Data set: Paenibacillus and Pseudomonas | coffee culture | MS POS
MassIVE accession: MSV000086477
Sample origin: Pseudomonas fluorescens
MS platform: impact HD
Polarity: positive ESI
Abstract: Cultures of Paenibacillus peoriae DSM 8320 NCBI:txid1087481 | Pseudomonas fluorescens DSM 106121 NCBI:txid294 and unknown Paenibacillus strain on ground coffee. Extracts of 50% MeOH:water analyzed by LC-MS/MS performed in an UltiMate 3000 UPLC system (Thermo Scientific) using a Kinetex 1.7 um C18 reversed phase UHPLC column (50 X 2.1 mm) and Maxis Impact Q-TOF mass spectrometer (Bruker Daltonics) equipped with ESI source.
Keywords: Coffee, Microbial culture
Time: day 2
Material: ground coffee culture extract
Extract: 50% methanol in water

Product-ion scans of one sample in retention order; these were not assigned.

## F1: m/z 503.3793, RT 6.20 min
146.0249; 0.152 | 148.0040; 0.035 | 162.0225; 0.565 | 163.0285; 0.033 | 174.0245; 1.000 |
175.0289; 0.098 | 191.0531; 0.259 | 192.0568; 0.055 | 481.3552; 0.062 | 500.3327; 0.065 |
501.3456; 0.111

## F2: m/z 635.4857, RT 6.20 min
195.0605; 0.034 | 301.1964; 0.061 | 337.2216; 0.091 | 632.4025; 0.156 | 633.4130; 1.000 |
635.4851; 0.514

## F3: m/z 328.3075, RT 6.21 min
72.0300; 0.152 | 90.0448; 0.107 | 283.2453; 1.000 | 284.2481; 0.172 | 328.3061; 0.137

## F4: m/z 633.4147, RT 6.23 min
160.0434; 0.020 | 195.0624; 0.041 | 206.0521; 0.013 | 301.1943; 0.011 | 327.2135; 0.047 |
328.3074; 0.018 | 335.2063; 0.011 | 337.2231; 0.040 | 465.3424; 0.011 | 491.3562; 0.014 |
630.3542; 0.017 | 630.3923; 0.026 | 631.3994; 0.342 | 633.4133; 1.000

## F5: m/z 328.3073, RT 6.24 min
72.0296; 0.124 | 85.0541; 0.031 | 90.0454; 0.118 | 283.2455; 1.000 | 284.2495; 0.188 |
328.3072; 0.097

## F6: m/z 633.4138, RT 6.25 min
100.0685; 0.014 | 195.0605; 0.056 | 327.2134; 0.154 | 328.2146; 0.056 | 335.2029; 0.021 |
337.2227; 0.051 | 359.2031; 0.012 | 491.3530; 0.040 | 630.3354; 0.013 | 630.3854; 0.020 |
631.2727; 0.014 | 631.3981; 0.350 | 633.4128; 1.000

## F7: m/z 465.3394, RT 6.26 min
104.9506; 0.047 | 159.0329; 0.033 | 160.0431; 1.000 | 161.0473; 0.072 | 184.8607; 0.096 |
188.0442; 0.040 | 195.0581; 0.048 | 301.1962; 0.055 | 422.3386; 0.109 | 450.3329; 0.141 |
451.3253; 0.046 | 463.2711; 0.065 | 463.3311; 0.057 | 465.3377; 0.410

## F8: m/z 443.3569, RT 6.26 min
110.0180; 0.053 | 160.0436; 1.000 | 161.0491; 0.121 | 184.8602; 0.084 | 359.2048; 0.037 |
426.3285; 0.043 | 427.3338; 0.031

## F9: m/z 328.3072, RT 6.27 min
72.0302; 0.152 | 90.0451; 0.130 | 283.2454; 1.000 | 284.2501; 0.180 | 285.2524; 0.034 |
328.3080; 0.105

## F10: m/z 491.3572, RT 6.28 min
104.9528; 0.052 | 123.0033; 0.039 | 160.0423; 0.042 | 179.0380; 0.026 | 193.0449; 0.040 |
194.0486; 0.036 | 195.0597; 0.244 | 196.0667; 0.032 | 275.1078; 0.026 | 327.2145; 0.195 |
328.2153; 0.048 | 488.3003; 0.031 | 489.3424; 0.113 | 491.3572; 1.000

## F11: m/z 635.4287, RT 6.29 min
195.0600; 0.103 | 312.1791; 0.062 | 322.1650; 0.031 | 327.2127; 0.043 | 328.2201; 0.039 |
337.2188; 0.056 | 340.1834; 0.092 | 356.2797; 0.037 | 358.1905; 0.063 | 374.2241; 0.043 |
492.3609; 0.048 | 632.4002; 0.196 | 633.4136; 0.772 | 635.4313; 1.000

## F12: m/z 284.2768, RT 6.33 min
74.0096; 0.057 | 88.0257; 0.059 | 120.9498; 0.102 | 134.9674; 0.057 | 146.0245; 0.055 |
240.0468; 0.049 | 284.2766; 1.000

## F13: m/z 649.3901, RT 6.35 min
174.0629; 0.083 | 195.0613; 0.175 | 337.0882; 0.113 | 509.3646; 0.219 | 510.3685; 0.094 |
599.4076; 0.066 | 601.4166; 0.080 | 602.4257; 0.084 | 631.3840; 0.123 | 646.3990; 0.071 |
646.4413; 0.068 | 646.4893; 0.066 | 647.3920; 0.315 | 649.3943; 1.000

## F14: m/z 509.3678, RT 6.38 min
74.0421; 0.047 | 160.0453; 0.119 | 176.0371; 0.042 | 184.8618; 0.070 | 195.0602; 0.172 |
206.0622; 0.043 | 228.0381; 0.071 | 309.3033; 0.094 | 506.3517; 0.065 | 506.4122; 0.047 |
507.3117; 0.101 | 509.3651; 1.000

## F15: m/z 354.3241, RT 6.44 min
72.0294; 0.137 | 83.0371; 0.052 | 88.0296; 0.033 | 90.0447; 0.147 | 95.0408; 0.058 |
95.9998; 0.101 | 138.0311; 0.044 | 184.8613; 0.038 | 195.0620; 0.107 | 307.2492; 0.063 |
309.2633; 1.000 | 310.2673; 0.261 | 354.3259; 0.216

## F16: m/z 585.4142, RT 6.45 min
145.0660; 0.286 | 161.0276; 0.162 | 195.0603; 0.178 | 223.0884; 0.103 | 237.1396; 0.103 |
239.2140; 0.119 | 265.1024; 0.292 | 265.1378; 0.557 | 266.1431; 0.140 | 283.1496; 0.132 |
293.1360; 1.000 | 294.1402; 0.254 | 311.1478; 0.610 | 312.1531; 0.189

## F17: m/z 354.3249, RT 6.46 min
70.0148; 0.062 | 72.0301; 0.328 | 90.0459; 0.109 | 95.0403; 0.060 | 95.9990; 0.163 |
104.9505; 0.056 | 109.0565; 0.050 | 135.0789; 0.084 | 195.0629; 0.207 | 283.2488; 0.064 |
309.2626; 1.000 | 310.2661; 0.235 | 311.2684; 0.059 | 354.3264; 0.250

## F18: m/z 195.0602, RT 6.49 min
83.0125; 0.070 | 108.9975; 0.046 | 110.0292; 0.279 | 123.0034; 0.126 | 138.0298; 1.000 |
139.0330; 0.056 | 195.0604; 0.299

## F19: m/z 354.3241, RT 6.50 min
72.0302; 0.120 | 81.0219; 0.038 | 90.0467; 0.062 | 95.0410; 0.034 | 95.9993; 0.204 |
111.0747; 0.036 | 163.0046; 0.046 | 195.0627; 0.076 | 202.8742; 0.034 | 283.2489; 0.076 |
307.2433; 0.039 | 309.2626; 1.000 | 310.2685; 0.312 | 354.3239; 0.397

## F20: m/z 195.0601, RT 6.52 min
83.0122; 0.051 | 108.9973; 0.037 | 110.0293; 0.237 | 123.0034; 0.158 | 138.0296; 1.000 |
139.0328; 0.076 | 195.0599; 0.331

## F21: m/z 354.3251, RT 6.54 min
72.0295; 0.240 | 83.0371; 0.084 | 90.0448; 0.139 | 95.0407; 0.056 | 96.0003; 0.052 |
104.9489; 0.054 | 138.0300; 0.054 | 195.0623; 0.126 | 283.2525; 0.058 | 309.2633; 1.000 |
310.2686; 0.217 | 310.2918; 0.137 | 311.2957; 0.055 | 354.3264; 0.179

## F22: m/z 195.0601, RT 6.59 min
83.0127; 0.066 | 108.9975; 0.049 | 110.0295; 0.231 | 123.0034; 0.129 | 138.0298; 1.000 |
139.0328; 0.065 | 195.0600; 0.291

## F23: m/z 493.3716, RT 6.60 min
137.0230; 0.017 | 142.0267; 0.012 | 160.0428; 0.105 | 307.1001; 0.013 | 329.2300; 0.035 |
330.2360; 0.035 | 343.2909; 0.013 | 490.2839; 0.014 | 491.2634; 0.014 | 491.3223; 0.024 |
493.3715; 1.000

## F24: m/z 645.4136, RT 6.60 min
642.4316; 0.010 | 642.9266; 0.006 | 643.4465; 0.008 | 645.4137; 1.000

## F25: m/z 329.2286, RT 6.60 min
72.0293; 0.168 | 90.0460; 0.184 | 184.8620; 0.095 | 283.2449; 1.000 | 284.2495; 0.208 |
310.2912; 0.043 | 329.2278; 0.050

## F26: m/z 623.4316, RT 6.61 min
145.0668; 0.202 | 161.0284; 0.200 | 173.0644; 0.143 | 265.1026; 0.394 | 265.1393; 0.409 |
283.1525; 0.138 | 293.1354; 1.000 | 294.1403; 0.198 | 311.1492; 0.390 | 312.1518; 0.141 |
324.1825; 0.138 | 477.9868; 0.216 | 540.0043; 0.663 | 558.0158; 0.174

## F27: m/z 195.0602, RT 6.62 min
83.0124; 0.059 | 108.9975; 0.032 | 110.0296; 0.255 | 123.0030; 0.140 | 138.0299; 1.000 |
139.0328; 0.073 | 195.0604; 0.317

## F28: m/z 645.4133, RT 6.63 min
195.0596; 0.020 | 642.4225; 0.050 | 642.9254; 0.036 | 643.4405; 0.034 | 645.4141; 1.000

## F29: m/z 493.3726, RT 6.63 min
123.0044; 0.027 | 159.0408; 0.025 | 160.0447; 0.108 | 184.8626; 0.028 | 193.0595; 0.023 |
329.2318; 0.029 | 450.3727; 0.049 | 478.3710; 0.051 | 490.3487; 0.031 | 491.2238; 0.028 |
491.2623; 0.034 | 491.3569; 0.037 | 493.3720; 1.000

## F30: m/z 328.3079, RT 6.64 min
72.0305; 0.127 | 90.0423; 0.135 | 104.9477; 0.055 | 162.9642; 0.042 | 184.8609; 0.231 |
186.1983; 0.061 | 256.2441; 0.073 | 283.2459; 1.000 | 284.2437; 0.106 | 326.3623; 0.221 |
328.3047; 0.161

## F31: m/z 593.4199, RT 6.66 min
119.0453; 0.051 | 131.0115; 0.065 | 145.0291; 0.172 | 145.0659; 0.086 | 163.0419; 0.050 |
197.1045; 0.057 | 221.1088; 0.048 | 225.1026; 0.052 | 267.1546; 0.049 | 277.1385; 0.056 |
295.1532; 0.148 | 297.1681; 0.115 | 591.4022; 1.000 | 593.4135; 0.128

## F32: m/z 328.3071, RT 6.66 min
72.0294; 0.098 | 90.0444; 0.086 | 91.0111; 0.058 | 184.8611; 0.417 | 185.8621; 0.112 |
186.8592; 0.048 | 283.2445; 1.000 | 284.2470; 0.227 | 326.2730; 0.052 | 326.3589; 0.129

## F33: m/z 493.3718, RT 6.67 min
160.0452; 0.045 | 184.8585; 0.031 | 195.0577; 0.049 | 305.1180; 0.029 | 329.2265; 0.048 |
330.2356; 0.033 | 361.1812; 0.030 | 413.2701; 0.045 | 414.2628; 0.034 | 493.3721; 1.000

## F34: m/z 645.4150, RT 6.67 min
145.0678; 0.024 | 195.0579; 0.042 | 338.0923; 0.026 | 401.2528; 0.021 | 413.2595; 0.024 |
419.2712; 0.024 | 493.3817; 0.022 | 591.3925; 0.039 | 642.4256; 0.039 | 642.4576; 0.044 |
643.3802; 0.021 | 643.4473; 0.060 | 645.4133; 1.000

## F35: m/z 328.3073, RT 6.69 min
72.0288; 0.125 | 90.0460; 0.091 | 104.9501; 0.065 | 109.0602; 0.045 | 184.8588; 0.194 |
185.8591; 0.048 | 283.2457; 1.000 | 284.2534; 0.159 | 326.3624; 0.219

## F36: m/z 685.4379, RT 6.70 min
195.0665; 0.017 | 341.1945; 0.071 | 342.2022; 0.016 | 519.2597; 0.036 | 520.2571; 0.019 |
600.4304; 0.034 | 607.3996; 0.052 | 622.4137; 0.059 | 682.4543; 0.041 | 683.3613; 0.027 |
683.4430; 0.022 | 685.4390; 1.000

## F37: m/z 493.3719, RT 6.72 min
100.0683; 0.063 | 104.9495; 0.071 | 160.0413; 0.116 | 184.8578; 0.061 | 195.0625; 0.061 |
301.1220; 0.047 | 307.0939; 0.043 | 361.1823; 0.203 | 362.1808; 0.066 | 417.2569; 0.064 |
491.2839; 0.057 | 491.3320; 0.070 | 491.3765; 0.051 | 493.3713; 1.000

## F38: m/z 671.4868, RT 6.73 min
195.0585; 0.019 | 209.0632; 0.010 | 283.2591; 0.010 | 335.2050; 0.046 | 336.1994; 0.011 |
337.2120; 0.010 | 391.2372; 0.028 | 392.2366; 0.018 | 591.3914; 0.014 | 654.4433; 0.010 |
668.4559; 0.024 | 669.4705; 0.078 | 671.4875; 1.000

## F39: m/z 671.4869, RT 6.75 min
95.0377; 0.008 | 195.0602; 0.015 | 335.2038; 0.094 | 336.2125; 0.013 | 337.2610; 0.009 |
375.0820; 0.007 | 391.2335; 0.044 | 392.2391; 0.010 | 519.2610; 0.007 | 668.4734; 0.007 |
669.4362; 0.029 | 669.4694; 0.046 | 669.5878; 0.008 | 671.4865; 1.000

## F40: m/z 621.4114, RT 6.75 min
324.1820; 0.014 | 331.9432; 0.013 | 393.9602; 0.025 | 413.9698; 0.014 | 415.9644; 0.018 |
477.9806; 0.025 | 537.3931; 0.015 | 540.0029; 0.098 | 541.0051; 0.013 | 558.0143; 0.028 |
618.4255; 0.015 | 619.4139; 0.022 | 619.4395; 0.027 | 621.4128; 1.000

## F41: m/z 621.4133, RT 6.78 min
292.1541; 0.009 | 324.1776; 0.008 | 325.1894; 0.006 | 331.9362; 0.007 | 393.9583; 0.015 |
415.9645; 0.013 | 455.9803; 0.011 | 475.9888; 0.011 | 477.9828; 0.025 | 540.0038; 0.046 |
541.0095; 0.005 | 558.0174; 0.027 | 619.4258; 0.013 | 621.4136; 1.000

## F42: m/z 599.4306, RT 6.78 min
145.0654; 0.206 | 161.0268; 0.193 | 173.0654; 0.151 | 239.2131; 0.111 | 247.1302; 0.099 |
251.0876; 0.111 | 265.1036; 0.364 | 265.1387; 0.412 | 293.1366; 1.000 | 294.1389; 0.279 |
311.1479; 0.649 | 312.1518; 0.117 | 324.1827; 0.113 | 519.2577; 0.260

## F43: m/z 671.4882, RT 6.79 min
109.0576; 0.069 | 137.0979; 0.046 | 195.0606; 0.126 | 279.0875; 0.041 | 335.2052; 0.130 |
337.2173; 0.048 | 348.2091; 0.044 | 391.2344; 0.071 | 591.4055; 0.155 | 622.4758; 0.046 |
668.4458; 0.065 | 668.4995; 0.046 | 669.4728; 0.289 | 671.4920; 1.000

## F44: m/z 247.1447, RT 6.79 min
83.0130; 0.107 | 107.9274; 0.051 | 124.0479; 1.000 | 148.0530; 0.274 | 165.0825; 0.060

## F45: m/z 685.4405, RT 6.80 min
90.0440; 0.022 | 293.1153; 0.023 | 519.2581; 0.064 | 607.3956; 0.025 | 622.4180; 0.025 |
641.3704; 0.025 | 642.3983; 0.021 | 647.4349; 0.033 | 682.4449; 0.033 | 683.4299; 0.033 |
683.5052; 0.044 | 685.4415; 1.000

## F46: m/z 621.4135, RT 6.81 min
393.9640; 0.005 | 455.9739; 0.005 | 475.9922; 0.007 | 477.9791; 0.013 | 540.0024; 0.040 |
558.0146; 0.011 | 618.4171; 0.009 | 619.4158; 0.008 | 621.4124; 1.000

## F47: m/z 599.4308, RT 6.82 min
145.0663; 0.256 | 161.0273; 0.256 | 199.0497; 0.121 | 237.1059; 0.104 | 239.2155; 0.091 |
247.1259; 0.091 | 265.1033; 0.428 | 265.1394; 0.405 | 293.1376; 1.000 | 294.1402; 0.265 |
311.1480; 0.641 | 312.1550; 0.109 | 324.1821; 0.129 | 519.2589; 0.142

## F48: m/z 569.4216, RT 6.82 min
143.0493; 0.281 | 145.0291; 0.503 | 145.0660; 0.707 | 155.0518; 0.250 | 239.1194; 0.288 |
249.1022; 0.296 | 249.1441; 0.263 | 267.1542; 0.623 | 277.1410; 0.444 | 294.1685; 0.312 |
295.1535; 1.000 | 296.1559; 0.275 | 312.1816; 0.343 | 313.1664; 0.330

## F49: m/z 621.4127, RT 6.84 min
265.0988; 0.016 | 293.1399; 0.047 | 339.1794; 0.057 | 340.1833; 0.022 | 393.9595; 0.016 |
413.9607; 0.023 | 455.9807; 0.023 | 477.9767; 0.052 | 540.0028; 0.095 | 541.0114; 0.019 |
558.0184; 0.040 | 618.4362; 0.035 | 619.4294; 0.115 | 621.4134; 1.000

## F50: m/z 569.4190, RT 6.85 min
145.0297; 0.360 | 145.0651; 0.476 | 157.0679; 0.191 | 169.0690; 0.255 | 239.1194; 0.244 |
249.1066; 0.218 | 249.1429; 0.296 | 267.1171; 0.213 | 267.1556; 0.426 | 277.1390; 0.480 |
295.1532; 1.000 | 296.1544; 0.238 | 551.4093; 0.210 | 569.4205; 0.502

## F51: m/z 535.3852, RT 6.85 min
145.0323; 0.024 | 184.8609; 0.014 | 186.9622; 0.010 | 195.0583; 0.016 | 237.0816; 0.012 |
282.2624; 0.014 | 307.0913; 0.010 | 495.2980; 0.015 | 532.3470; 0.012 | 532.3945; 0.010 |
533.3368; 0.014 | 535.3840; 1.000

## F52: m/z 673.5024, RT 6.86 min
100.0695; 0.009 | 195.0650; 0.014 | 335.2117; 0.010 | 337.2205; 0.064 | 337.2586; 0.016 |
338.2211; 0.014 | 391.2335; 0.007 | 393.2497; 0.034 | 394.2615; 0.009 | 521.4073; 0.008 |
615.4065; 0.008 | 670.9481; 0.009 | 671.4886; 0.145 | 673.5038; 1.000

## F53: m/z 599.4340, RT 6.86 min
174.0609; 0.174 | 265.1049; 0.336 | 265.1371; 0.393 | 293.1367; 0.651 | 296.1835; 0.179 |
324.1812; 0.689 | 342.2013; 0.177 | 519.2594; 0.508 | 521.4064; 1.000 | 522.4083; 0.187 |
543.3880; 0.315 | 580.4360; 0.170 | 596.4689; 0.219 | 597.4532; 0.563

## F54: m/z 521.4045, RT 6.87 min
104.9459; 0.006 | 184.8589; 0.006 | 518.3807; 0.007 | 519.2574; 0.135 | 519.3622; 0.006 |
521.4043; 1.000

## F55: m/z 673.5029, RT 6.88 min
176.0391; 0.005 | 337.2209; 0.062 | 337.2585; 0.012 | 338.2234; 0.023 | 338.2675; 0.006 |
393.2504; 0.030 | 394.2501; 0.012 | 521.4073; 0.015 | 522.4149; 0.006 | 671.4874; 0.062 |
673.5027; 1.000

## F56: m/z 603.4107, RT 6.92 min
519.2598; 0.074 | 521.4040; 1.000 | 522.4086; 0.340 | 523.4080; 0.086 | 543.3869; 0.337 |
544.3870; 0.124

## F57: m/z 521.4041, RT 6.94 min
357.2618; 0.012 | 358.2716; 0.005 | 519.2573; 0.107 | 521.4040; 1.000

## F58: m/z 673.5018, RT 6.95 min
176.0389; 0.013 | 253.0755; 0.014 | 255.1013; 0.012 | 335.2023; 0.018 | 337.2206; 0.042 |
338.2220; 0.020 | 391.2341; 0.017 | 393.2514; 0.034 | 394.2489; 0.026 | 521.4036; 0.017 |
593.4194; 0.013 | 670.4598; 0.027 | 671.4856; 0.245 | 673.5020; 1.000

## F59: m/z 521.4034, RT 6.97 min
104.9504; 0.020 | 357.2591; 0.025 | 519.2555; 0.382 | 521.4036; 1.000

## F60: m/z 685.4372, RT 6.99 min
329.1407; 0.010 | 519.2576; 0.030 | 520.2585; 0.016 | 521.4031; 0.113 | 522.4106; 0.018 |
543.3815; 0.021 | 599.4689; 0.018 | 636.5057; 0.015 | 639.4969; 0.047 | 640.4970; 0.023 |
683.4304; 0.021 | 683.4816; 0.016 | 683.5236; 0.012 | 685.4377; 1.000
